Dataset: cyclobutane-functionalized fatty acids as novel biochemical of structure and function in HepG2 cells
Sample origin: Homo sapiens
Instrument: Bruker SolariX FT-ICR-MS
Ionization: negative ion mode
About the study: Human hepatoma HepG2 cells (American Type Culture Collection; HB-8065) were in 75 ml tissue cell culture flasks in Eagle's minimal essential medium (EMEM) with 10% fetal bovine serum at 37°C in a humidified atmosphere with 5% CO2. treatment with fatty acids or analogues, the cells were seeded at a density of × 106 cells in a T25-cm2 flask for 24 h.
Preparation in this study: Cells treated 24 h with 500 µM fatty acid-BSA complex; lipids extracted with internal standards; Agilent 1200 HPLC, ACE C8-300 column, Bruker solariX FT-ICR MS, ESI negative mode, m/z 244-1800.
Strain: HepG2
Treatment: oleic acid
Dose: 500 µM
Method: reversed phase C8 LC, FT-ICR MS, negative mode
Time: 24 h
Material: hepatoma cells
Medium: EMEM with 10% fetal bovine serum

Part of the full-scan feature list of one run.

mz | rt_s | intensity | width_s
1433.989 | 1590 | 2.6e5 | 20
1168.716 | 1590 | 2.6e5 | 6
716.477 | 1590 | 1.9e5 | 20
1365.037 | 1590 | 1.4e5 | 14
1007.678 | 1591 | 5.3e5 | 9
1730.165 | 1591 | 2.6e5 | 9
1460.949 | 1591 | 1.9e5 | 4
981.101 | 1591 | 1.5e5 | 34
1474.025 | 1591 | 1.4e5 | 17
1391.051 | 1591 | 1.4e5 | 7
716.509 | 1592 | 1.0e7 | 18
238.850 | 1592 | 6.5e5 | 4
690.591 | 1592 | 3.7e5 | 10
638.562 | 1592 | 2.9e5 | 12
1502.045 | 1592 | 2.2e5 | 30
358.270 | 1592 | 1.5e5 | 17
717.537 | 1592 | 1.4e5 | 19
247.523 | 1593 | 5.5e6 | 6
742.470 | 1593 | 4.9e5 | 17
742.438 | 1593 | 2.7e5 | 14
1704.164 | 1593 | 2.5e5 | 8
743.467 | 1593 | 2.4e5 | 15
1460.011 | 1594 | 2.8e6 | 13
371.278 | 1594 | 1.3e6 | 9
1006.675 | 1594 | 9.0e5 | 9
495.398 | 1594 | 4.9e5 | 13
148.716 | 1594 | 2.5e5 | 16
486.727 | 1594 | 2.1e5 | 13
1498.013 | 1594 | 1.8e5 | 12
716.476 | 1594 | 1.8e5 | 9
742.523 | 1595 | 8.7e7 | 16
238.850 | 1595 | 5.7e5 | 8
1486.086 | 1595 | 5.7e5 | 13
754.523 | 1595 | 5.7e5 | 30
664.576 | 1595 | 2.5e5 | 20
185.640 | 1595 | 1.9e5 | 14
185.643 | 1595 | 1.5e5 | 16
1504.057 | 1595 | 1.4e5 | 17
247.523 | 1596 | 5.6e6 | 7
148.515 | 1596 | 6.1e5 | 15
1528.065 | 1596 | 1.9e5 | 43
247.859 | 1596 | 1.9e5 | 12
1487.919 | 1596 | 1.4e5 | 7
717.484 | 1596 | 1.4e5 | 10
671.069 | 1596 | 1.4e5 | 74
1486.018 | 1597 | 8.0e6 | 13
371.278 | 1597 | 1.3e6 | 8
371.265 | 1597 | 8.8e5 | 15
1447.052 | 1597 | 3.0e5 | 16
1524.036 | 1597 | 1.9e5 | 35
371.292 | 1597 | 1.9e5 | 14
870.646 | 1598 | 5.7e5 | 9
1445.044 | 1598 | 5.6e5 | 25
1514.039 | 1598 | 3.1e5 | 22
805.515 | 1598 | 2.5e5 | 23
1503.049 | 1598 | 2.4e5 | 28
1509.002 | 1598 | 1.9e5 | 21
811.510 | 1599 | 3.2e5 | 28
780.374 | 1600 | 9.4e5 | 7
1446.047 | 1600 | 4.9e5 | 24
844.631 | 1600 | 3.2e5 | 8
1499.020 | 1600 | 1.9e5 | 16
247.523 | 1601 | 3.4e6 | 4
1512.032 | 1602 | 6.0e5 | 21
814.541 | 1602 | 4.8e5 | 47
1035.707 | 1602 | 1.7e5 | 9
1016.695 | 1603 | 6.1e5 | 9
1474.019 | 1603 | 1.5e5 | 11
990.681 | 1605 | 7.7e5 | 8
637.577 | 1605 | 4.7e5 | 11
854.651 | 1606 | 5.1e5 | 8
840.556 | 1606 | 2.0e5 | 49
818.572 | 1606 | 1.4e5 | 7
1174.251 | 1606 | 1.3e5 | 6
780.536 | 1608 | 1.8e5 | 31
827.084 | 1609 | 1.9e5 | 41
747.550 | 1610 | 3.4e6 | 132
678.591 | 1610 | 2.4e5 | 15
750.528 | 1611 | 4.4e5 | 17
1182.729 | 1611 | 1.9e5 | 4
1020.690 | 1612 | 6.5e5 | 8
828.637 | 1612 | 2.7e5 | 10
1018.707 | 1612 | 1.8e5 | 21
747.533 | 1614 | 2.5e5 | 38
249.198 | 1614 | 2.0e5 | 121
992.692 | 1615 | 1.8e5 | 20
919.699 | 1615 | 1.8e5 | 13
1456.968 | 1617 | 2.0e5 | 21
858.642 | 1618 | 2.1e5 | 8
721.583 | 1621 | 2.0e5 | 4
669.554 | 1622 | 2.0e5 | 9
692.589 | 1622 | 1.3e5 | 4
1004.696 | 1623 | 3.1e5 | 9
256.195 | 1623 | 3.7e5 | 18
794.552 | 1624 | 9.1e5 | 27
709.595 | 1624 | 2.9e5 | 10
692.606 | 1626 | 2.8e6 | 10
230.882 | 1626 | 1.6e5 | 12
1196.745 | 1627 | 3.6e5 | 6
831.530 | 1627 | 1.5e5 | 31
256.195 | 1628 | 5.1e5 | 4
749.555 | 1628 | 3.9e5 | 93
756.538 | 1629 | 5.0e5 | 20
1540.054 | 1629 | 2.2e5 | 19
768.537 | 1630 | 1.0e7 | 25
1034.704 | 1630 | 8.8e5 | 11
730.524 | 1630 | 5.9e5 | 31
666.592 | 1630 | 5.6e5 | 9
842.651 | 1630 | 1.4e5 | 7
1527.053 | 1630 | 1.3e5 | 11
808.405 | 1632 | 1.0e6 | 8
1538.049 | 1632 | 4.3e5 | 13
1471.059 | 1632 | 2.5e5 | 27
747.532 | 1632 | 2.3e5 | 53
384.286 | 1632 | 1.5e5 | 23
836.522 | 1632 | 3.4e5 | 33
768.509 | 1632 | 3.1e5 | 26
771.546 | 1632 | 2.7e5 | 18
670.074 | 1632 | 2.6e5 | 236
1526.049 | 1633 | 1.4e5 | 11
768.585 | 1633 | 1.4e5 | 17
731.527 | 1634 | 3.0e5 | 35
837.526 | 1635 | 1.9e5 | 26
872.660 | 1636 | 4.7e5 | 10
700.514 | 1636 | 2.2e5 | 21
706.621 | 1639 | 1.5e5 | 9
701.518 | 1639 | 1.4e5 | 8
820.566 | 1640 | 5.2e5 | 21
1018.710 | 1640 | 3.5e5 | 10
726.529 | 1641 | 2.3e5 | 23
804.539 | 1641 | 1.5e5 | 30
807.577 | 1642 | 1.9e5 | 36
1019.714 | 1643 | 2.3e5 | 9
680.607 | 1644 | 4.2e5 | 11
765.510 | 1646 | 1.5e5 | 30
856.666 | 1647 | 2.6e5 | 8
681.610 | 1647 | 1.9e5 | 6
857.654 | 1649 | 4.1e5 | 99
857.590 | 1649 | 1.4e5 | 15
776.527 | 1652 | 1.1e6 | 92
671.069 | 1652 | 1.4e5 | 38
818.572 | 1655 | 1.6e5 | 63
802.541 | 1657 | 1.1e6 | 95
858.657 | 1660 | 2.2e5 | 86
777.530 | 1661 | 5.8e5 | 89
828.557 | 1661 | 3.0e5 | 57
751.516 | 1661 | 1.7e5 | 47
694.622 | 1663 | 6.1e5 | 10
248.194 | 1663 | 2.0e5 | 9
836.435 | 1665 | 8.4e5 | 12
919.735 | 1666 | 1.5e5 | 14
838.537 | 1666 | 1.4e5 | 19
750.513 | 1666 | 2.9e5 | 65
945.750 | 1666 | 2.1e5 | 18
745.519 | 1668 | 2.3e5 | 29
239.522 | 1671 | 6.0e5 | 4
744.498 | 1671 | 1.6e5 | 25
778.531 | 1671 | 1.6e5 | 41
770.525 | 1671 | 1.4e5 | 22
256.867 | 1673 | 1.8e5 | 25
770.571 | 1674 | 2.8e5 | 26
1477.038 | 1674 | 2.3e5 | 28
718.485 | 1674 | 2.2e5 | 22
752.543 | 1675 | 1.8e5 | 34
770.553 | 1675 | 3.6e6 | 25
745.568 | 1676 | 1.5e5 | 25
1502.051 | 1676 | 1.4e5 | 9
1490.046 | 1677 | 5.5e5 | 19
1516.064 | 1677 | 2.5e5 | 22
745.542 | 1678 | 4.8e6 | 25
744.522 | 1678 | 7.8e5 | 27
248.194 | 1678 | 5.6e5 | 13
744.503 | 1678 | 1.9e5 | 20
1478.045 | 1678 | 1.6e5 | 26
372.286 | 1679 | 1.6e5 | 25
719.512 | 1680 | 5.7e5 | 25
1421.047 | 1680 | 1.9e5 | 30
807.531 | 1681 | 1.5e5 | 28
947.765 | 1681 | 1.5e5 | 17
744.539 | 1682 | 1.0e7 | 25
746.545 | 1682 | 1.2e6 | 23
1464.039 | 1682 | 1.1e6 | 20
239.522 | 1682 | 9.9e5 | 19
1438.021 | 1682 | 7.8e5 | 19
248.195 | 1682 | 5.8e5 | 13
718.524 | 1683 | 1.7e7 | 25
786.508 | 1683 | 3.2e5 | 29
796.568 | 1683 | 2.6e5 | 27
359.278 | 1683 | 2.4e5 | 23
1503.055 | 1683 | 1.5e5 | 9
1476.036 | 1685 | 2.2e5 | 32
718.568 | 1685 | 1.8e5 | 15
747.532 | 1685 | 1.5e5 | 13
1450.023 | 1687 | 1.6e5 | 22
797.571 | 1688 | 1.6e5 | 29
239.522 | 1690 | 7.3e5 | 8
781.517 | 1690 | 2.1e5 | 22
806.574 | 1691 | 1.5e5 | 29
864.464 | 1692 | 6.3e5 | 11
778.558 | 1697 | 1.9e5 | 22
975.737 | 1699 | 9.7e5 | 9
949.723 | 1699 | 2.4e5 | 10
873.696 | 1705 | 2.3e5 | 6
847.683 | 1706 | 1.7e5 | 7
904.700 | 1708 | 1.4e5 | 16
889.718 | 1710 | 1.2e6 | 14
925.724 | 1710 | 1.4e5 | 10
888.739 | 1712 | 2.4e5 | 13
890.720 | 1713 | 2.8e5 | 13
887.711 | 1714 | 5.5e6 | 15
295.925 | 1714 | 2.9e5 | 15
951.739 | 1715 | 4.0e5 | 13
978.754 | 1718 | 1.6e5 | 26
892.493 | 1720 | 1.6e5 | 8
901.726 | 1726 | 1.6e6 | 10
875.712 | 1726 | 9.3e5 | 11
979.768 | 1726 | 2.6e5 | 20
849.697 | 1726 | 1.5e5 | 10
927.740 | 1727 | 8.2e5 | 11
1005.782 | 1727 | 1.7e5 | 13
803.545 | 1732 | 2.1e5 | 12
953.754 | 1733 | 5.5e5 | 13
915.741 | 1733 | 2.0e5 | 11
777.530 | 1735 | 1.8e5 | 21
857.654 | 1735 | 1.4e5 | 21
916.744 | 1736 | 1.5e5 | 8
956.773 | 1739 | 1.5e5 | 19
309.942 | 1742 | 2.5e5 | 7
929.715 | 1742 | 1.6e5 | 17
930.786 | 1744 | 2.3e5 | 15
929.756 | 1744 | 5.0e6 | 17
309.942 | 1744 | 2.9e5 | 10
929.782 | 1747 | 3.5e5 | 17
929.797 | 1747 | 1.6e5 | 9
903.742 | 1751 | 1.4e6 | 16
877.727 | 1752 | 1.8e5 | 11
957.757 | 1760 | 1.7e5 | 13
957.785 | 1761 | 2.0e6 | 10
931.772 | 1764 | 1.2e6 | 10
905.756 | 1764 | 2.1e5 | 9
887.711 | 1770 | 3.4e5 | 45
828.556 | 1774 | 1.4e5 | 7
985.815 | 1777 | 5.0e5 | 9
976.583 | 1778 | 1.5e5 | 12
960.804 | 1778 | 2.3e5 | 11
946.745 | 1787 | 1.5e5 | 32
1014.848 | 1794 | 1.9e5 | 7
1013.845 | 1794 | 1.7e5 | 13
1004.614 | 1798 | 1.5e5 | 5
718.524 | 1805 | 1.7e5 | 30
946.745 | 1812 | 1.9e5 | 31
804.559 | 1825 | 1.8e5 | 86
798.583 | 1833 | 1.7e5 | 60
748.553 | 1837 | 2.6e5 | 97
772.569 | 1856 | 1.7e5 | 56
830.572 | 1861 | 1.6e5 | 87
747.550 | 1868 | 4.7e5 | 211
743.526 | 1870 | 1.5e5 | 89
778.533 | 1874 | 1.5e5 | 22
858.657 | 1878 | 1.7e5 | 84
751.516 | 1899 | 1.4e5 | 14
749.566 | 1924 | 1.4e5 | 26
829.559 | 1925 | 1.5e5 | 46
778.532 | 1929 | 1.3e5 | 59
858.657 | 1936 | 1.5e5 | 34
858.656 | 1951 | 1.8e5 | 38
749.566 | 1952 | 1.9e5 | 8
804.559 | 2005 | 1.9e5 | 174
778.533 | 2025 | 1.7e5 | 68
827.085 | 2034 | 1.4e5 | 14
830.572 | 2056 | 1.7e5 | 99
793.516 | 2063 | 1.4e5 | 46
802.541 | 2078 | 7.8e5 | 750
827.085 | 2086 | 1.5e5 | 26
777.530 | 2090 | 4.7e5 | 520
743.526 | 2094 | 1.5e5 | 83
671.069 | 2119 | 1.3e5 | 45
778.533 | 2157 | 1.4e5 | 77
819.532 | 2174 | 1.4e5 | 12
778.533 | 2193 | 1.6e5 | 68
671.069 | 2212 | 1.5e5 | 36
830.572 | 2218 | 1.9e5 | 31
743.526 | 2219 | 1.5e5 | 6
803.545 | 2221 | 4.1e5 | 579
827.084 | 2223 | 1.3e5 | 28
806.573 | 2227 | 1.4e5 | 35
804.559 | 2231 | 1.8e5 | 148
806.572 | 2238 | 1.4e5 | 7
743.527 | 2257 | 1.4e5 | 33
750.513 | 2266 | 2.7e5 | 16
776.527 | 2270 | 9.1e5 | 805
743.526 | 2270 | 1.7e5 | 39
827.084 | 2278 | 1.4e5 | 23
1421.888 | 2282 | 1.6e5 | 44
764.506 | 2297 | 1.6e5 | 41
751.516 | 2304 | 1.4e5 | 99
806.573 | 2307 | 1.6e5 | 60
778.533 | 2307 | 1.5e5 | 45
857.654 | 2308 | 2.8e5 | 72
750.569 | 2308 | 1.7e5 | 65
1395.873 | 2320 | 1.4e5 | 23
827.084 | 2329 | 1.5e5 | 30
858.657 | 2337 | 1.8e5 | 32
750.569 | 2353 | 1.6e5 | 56
827.085 | 2356 | 1.5e5 | 53
778.533 | 2368 | 1.5e5 | 33
806.573 | 2375 | 1.8e5 | 12
743.526 | 2398 | 1.6e5 | 65
1450.920 | 2406 | 2.0e5 | 101
1449.916 | 2432 | 2.2e5 | 77
1423.903 | 2436 | 3.1e5 | 83
750.568 | 2437 | 1.7e5 | 59
1424.906 | 2446 | 3.1e5 | 82
778.533 | 2447 | 1.4e5 | 52
1425.908 | 2454 | 2.0e5 | 55
830.573 | 2455 | 1.5e5 | 135
807.575 | 2464 | 1.4e5 | 9
1398.893 | 2475 | 3.0e5 | 63
1397.890 | 2485 | 3.2e5 | 88
1372.882 | 2488 | 1.7e5 | 79
1399.896 | 2490 | 1.7e5 | 86
766.523 | 2497 | 1.4e5 | 72
804.559 | 2500 | 1.5e5 | 74
1371.878 | 2517 | 2.0e5 | 98
807.575 | 2523 | 1.4e5 | 20
804.559 | 2529 | 1.6e5 | 73
827.084 | 2532 | 1.4e5 | 22
1424.906 | 2537 | 1.5e5 | 15
1372.879 | 2554 | 1.4e5 | 12
833.591 | 2563 | 1.7e5 | 21
858.657 | 2563 | 1.8e5 | 81
844.511 | 2568 | 1.4e5 | 11
764.506 | 2580 | 1.9e5 | 83
1453.938 | 2604 | 1.5e5 | 20
750.569 | 2609 | 2.1e5 | 13
751.516 | 2621 | 1.4e5 | 18
1453.940 | 2628 | 1.6e5 | 24
804.559 | 2629 | 1.6e5 | 26
767.525 | 2631 | 1.4e5 | 15
1452.936 | 2632 | 3.1e5 | 57
747.549 | 2632 | 1.4e5 | 28
1451.933 | 2646 | 3.5e5 | 72
1453.938 | 2648 | 1.9e5 | 5
1401.913 | 2649 | 1.8e5 | 31
1427.924 | 2657 | 2.5e5 | 87
833.590 | 2664 | 1.5e5 | 29
827.085 | 2665 | 1.4e5 | 95
1426.921 | 2673 | 4.4e5 | 116
1425.918 | 2681 | 5.0e5 | 114
830.573 | 2690 | 1.7e5 | 211
855.573 | 2696 | 1.4e5 | 35
1400.909 | 2699 | 3.6e5 | 106
858.657 | 2704 | 1.6e5 | 48
1399.906 | 2711 | 4.3e5 | 92
1401.912 | 2711 | 2.1e5 | 90
855.573 | 2715 | 1.5e5 | 22
671.069 | 2716 | 1.4e5 | 92
804.559 | 2718 | 2.2e5 | 28
766.523 | 2727 | 1.9e5 | 22
827.084 | 2729 | 1.4e5 | 55
855.573 | 2749 | 1.6e5 | 16
1452.936 | 2749 | 1.5e5 | 8
740.508 | 2751 | 1.4e5 | 35
858.657 | 2753 | 1.4e5 | 26
859.604 | 2770 | 1.4e5 | 13
1453.945 | 2773 | 1.3e5 | 11
804.559 | 2777 | 1.6e5 | 60
827.085 | 2785 | 1.6e5 | 35
855.573 | 2789 | 1.4e5 | 84
858.657 | 2789 | 1.3e5 | 64
1427.931 | 2830 | 1.4e5 | 9
1454.952 | 2834 | 2.4e5 | 33
827.084 | 2841 | 1.5e5 | 28
671.068 | 2850 | 1.5e5 | 56
804.559 | 2854 | 1.5e5 | 64
1428.937 | 2870 | 1.5e5 | 28
1455.955 | 2874 | 1.4e5 | 26
804.559 | 2882 | 1.6e5 | 45
766.522 | 2892 | 1.4e5 | 118
804.558 | 2928 | 1.6e5 | 47
855.573 | 2931 | 1.6e5 | 18
858.657 | 2935 | 1.4e5 | 98
1455.956 | 2950 | 2.1e5 | 33
1454.952 | 2961 | 3.1e5 | 104
827.084 | 2971 | 1.6e5 | 51
1455.956 | 2974 | 1.6e5 | 17
1429.939 | 2977 | 1.8e5 | 149
1453.949 | 2984 | 3.6e5 | 18
1455.954 | 3007 | 1.4e5 | 34
1427.933 | 3009 | 4.5e5 | 129
1428.935 | 3058 | 3.8e5 | 35
896.540 | 3061 | 1.7e5 | 32
1455.961 | 3062 | 1.8e5 | 34
1456.969 | 3065 | 1.7e5 | 18
742.523 | 3066 | 5.3e5 | 38
716.508 | 3067 | 1.6e5 | 29
718.525 | 3071 | 1.5e5 | 36
900.571 | 3072 | 1.7e5 | 17
777.530 | 3073 | 5.2e5 | 32
857.654 | 3073 | 5.0e5 | 40
